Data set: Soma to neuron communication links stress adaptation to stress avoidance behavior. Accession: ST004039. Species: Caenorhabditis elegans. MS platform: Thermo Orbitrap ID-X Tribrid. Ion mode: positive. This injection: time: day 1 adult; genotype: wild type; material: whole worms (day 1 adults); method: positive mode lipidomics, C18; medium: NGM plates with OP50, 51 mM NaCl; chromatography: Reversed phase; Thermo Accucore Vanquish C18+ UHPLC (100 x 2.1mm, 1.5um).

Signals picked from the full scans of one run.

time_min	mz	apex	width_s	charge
1.18	415.193	2.1e6	11	1
1.18	415.226	1.9e6	12	1
1.18	867.371	1.7e6	17	1
1.18	432.218	1.3e6	11	-
1.18	446.253	1.1e6	20	1
1.18	432.257	1.0e6	11	-
1.18	415.235	8.9e5	12	-
1.18	531.152	5.7e5	15	1
1.18	472.269	5.6e5	11	-
1.18	458.275	4.2e5	14	-
1.18	446.238	3.1e5	17	-
1.18	414.985	3.1e5	11	-
1.18	412.342	2.6e5	26	-
1.18	598.382	2.2e5	20	-
1.18	367.284	2.1e5	35	-
1.18	309.206	2.1e5	90	-
1.20	413.217	1.9e6	14	1
1.20	507.281	9.9e5	11	-
1.20	277.107	7.4e5	12	-
1.20	435.198	7.2e5	6	-
1.20	250.118	5.7e5	9	-
1.20	460.290	5.1e5	18	-
1.20	530.344	5.0e5	8	-
1.20	344.279	4.5e5	17	-
1.20	395.206	3.5e5	12	-
1.20	263.128	2.7e5	17	-
1.20	486.285	2.3e5	12	-
1.20	476.264	2.3e5	18	-
1.20	515.320	1.6e5	18	-
1.20	343.211	1.6e5	55	-
1.23	545.322	8.9e5	18	1
1.23	467.348	6.9e5	14	-
1.23	268.227	6.0e5	11	-
1.23	293.247	3.9e5	20	-
1.23	341.196	3.7e5	11	-
1.23	342.227	2.1e5	17	-
1.23	349.273	2.0e5	11	-
1.25	314.305	1.5e6	6	-
1.25	283.190	7.0e5	12	-
1.25	501.295	6.0e5	17	1
1.25	297.242	3.8e5	61	-
1.25	598.884	2.7e5	5	-
1.25	757.448	2.6e5	15	-
1.25	311.258	2.5e5	37	-
1.28	334.238	4.8e5	6	-
1.28	271.319	3.9e5	9	-
1.28	295.227	3.8e5	50	-
1.28	267.159	2.9e5	293	-
1.28	271.154	2.0e5	221	-
1.31	438.261	5.4e5	8	-
1.31	266.248	4.3e5	8	-
1.31	283.227	4.0e5	17	-
1.31	279.232	2.5e5	76	-
1.31	377.305	1.5e5	14	-
1.33	387.193	1.5e6	9	1
1.33	307.227	5.4e5	14	1
1.33	321.242	4.1e5	35	-
1.33	504.280	2.3e5	12	-
1.33	409.175	2.0e5	6	-
1.33	365.268	1.6e5	26	-
1.33	413.196	1.5e5	15	-
1.36	334.186	7.5e5	316	-
1.36	743.432	5.2e5	8	1
1.36	304.175	3.0e5	79	-
1.36	500.277	2.9e5	8	-
1.36	289.216	2.6e5	12	-
1.36	270.243	2.4e5	11	-
1.36	432.295	2.4e5	47	-
1.36	1026.610	1.6e5	18	-
1.36	299.149	1.6e5	56	-
1.38	370.295	7.3e5	11	1
1.38	263.081	4.8e5	9	-
1.38	265.216	4.1e5	15	1
1.38	430.270	2.6e5	11	-
1.38	641.437	2.6e5	14	-
1.38	611.390	2.4e5	12	-
1.41	546.270	1.9e5	11	-
1.41	372.238	1.7e5	46	-
1.41	474.249	1.6e5	11	-
1.43	304.300	8.8e5	9	-
1.43	358.295	4.8e5	12	-
1.43	429.227	2.5e5	12	-
1.43	518.275	2.2e5	9	-
1.43	272.149	1.8e5	126	-
1.43	574.301	1.7e5	9	-
1.46	420.311	2.5e5	9	-
1.46	446.275	2.3e5	64	-
1.46	490.243	2.2e5	11	-
1.46	476.276	2.1e5	6	-
1.46	528.309	2.1e5	11	-
1.48	526.361	2.1e6	12	2
1.48	503.324	9.8e5	8	1
1.48	625.442	7.3e5	6	-
1.48	388.242	6.0e5	12	1
1.48	1051.715	5.8e5	11	1
1.48	309.242	4.2e5	38	-
1.48	368.316	2.5e5	15	-
1.48	466.292	2.1e5	8	-
1.48	370.331	1.5e5	43	-
1.51	556.275	2.2e6	9	1
1.51	516.308	1.1e6	11	1
1.51	567.364	8.8e5	9	1
1.51	584.306	4.9e5	9	1
1.51	307.263	4.2e5	21	1
1.51	561.230	3.4e5	11	-
1.51	418.280	2.3e5	52	-
1.51	564.338	2.2e5	17	-
1.51	462.306	2.1e5	49	-
1.51	335.258	1.7e5	46	-
1.51	251.164	1.7e5	106	-
1.53	280.263	2.3e5	9	-
1.53	409.331	1.6e5	32	-
1.56	452.277	3.2e5	8	-
1.56	534.288	2.4e5	17	1
1.56	253.216	2.2e5	67	-
1.56	255.123	2.1e5	313	-
1.56	576.369	1.8e5	23	-
1.58	448.290	3.7e5	50	-
1.58	506.257	1.8e5	20	-
1.58	396.311	1.7e5	11	-
1.61	251.201	8.0e5	12	1
1.61	257.138	2.0e5	183	-
1.64	408.259	3.8e5	52	-
1.64	392.264	3.3e5	47	-
1.64	464.285	2.7e5	50	-
1.64	406.280	2.1e5	55	-
1.66	348.202	3.4e5	56	-
1.66	492.308	2.5e5	12	-
1.66	474.306	2.4e5	26	-
1.66	711.407	2.1e5	14	-
1.66	266.150	1.8e5	11	-
1.66	369.188	1.6e5	74	-
1.66	390.285	1.6e5	40	-
1.66	587.332	1.5e5	15	-
1.69	489.209	1.4e6	9	1
1.69	395.206	9.0e5	9	1
1.69	554.332	8.4e5	8	1
1.69	467.227	7.7e5	9	1
1.69	452.322	4.3e5	12	1
1.69	525.280	4.0e5	8	1
1.69	510.270	2.9e5	8	-
1.69	568.348	2.8e5	9	-
1.69	404.228	2.4e5	56	-
1.69	376.197	1.9e5	140	-
1.69	269.139	1.8e5	46	-
1.69	559.300	1.7e5	17	-
1.69	364.197	1.6e5	56	-
1.69	347.363	1.6e5	8	-
1.71	442.258	2.4e5	11	-
1.71	294.206	1.6e5	12	-
1.71	414.227	1.5e5	14	-
1.74	339.289	3.5e5	29	-
1.74	416.264	2.5e5	43	-
1.74	390.212	2.0e5	52	-
1.74	857.464	1.9e5	6	1
1.74	363.221	1.9e5	53	-
1.74	305.247	1.5e5	56	-
1.74	251.128	1.5e5	27	-
1.76	323.258	8.1e5	21	1
1.76	388.242	4.5e5	11	-
1.76	384.347	2.8e5	20	-
1.76	367.321	2.4e5	15	-
1.76	255.232	1.6e5	24	-
1.79	564.306	1.7e6	12	1
1.79	256.227	1.0e6	11	1
1.79	433.177	9.7e5	14	1
1.79	478.235	9.0e5	14	1
1.79	450.204	3.9e5	9	-
1.79	491.231	2.4e5	9	-
1.79	298.347	2.4e5	11	-
1.79	360.202	2.3e5	315	-
1.81	503.325	9.3e5	9	1
1.81	267.232	6.6e5	17	1
1.81	472.290	6.4e5	12	1
1.81	340.285	1.9e5	18	-
1.84	480.308	9.9e5	11	1
1.84	422.326	5.0e5	12	1
1.84	274.274	3.5e5	18	1
1.84	522.259	1.9e5	12	-
1.86	372.311	5.6e5	12	1
1.86	325.274	3.3e5	53	1
1.86	342.300	2.2e5	49	-
1.86	323.222	1.9e5	49	-
1.86	542.351	1.7e5	12	-
1.89	640.361	5.6e5	20	1
1.89	322.186	2.6e5	309	-
1.89	374.326	2.1e5	9	-
1.89	428.337	2.1e5	26	-
1.89	530.323	1.6e5	17	1
1.91	561.364	7.6e5	14	2
1.91	645.937	2.5e5	18	2
1.91	379.216	2.4e5	207	-
1.91	1121.721	2.2e5	14	1
1.91	484.384	1.5e5	17	-
1.94	268.263	1.2e6	11	1
1.94	357.215	4.4e5	8	-
1.94	735.404	3.9e5	9	-
1.94	540.306	2.9e5	14	-
1.94	294.243	2.6e5	27	-
1.94	440.358	2.4e5	14	-
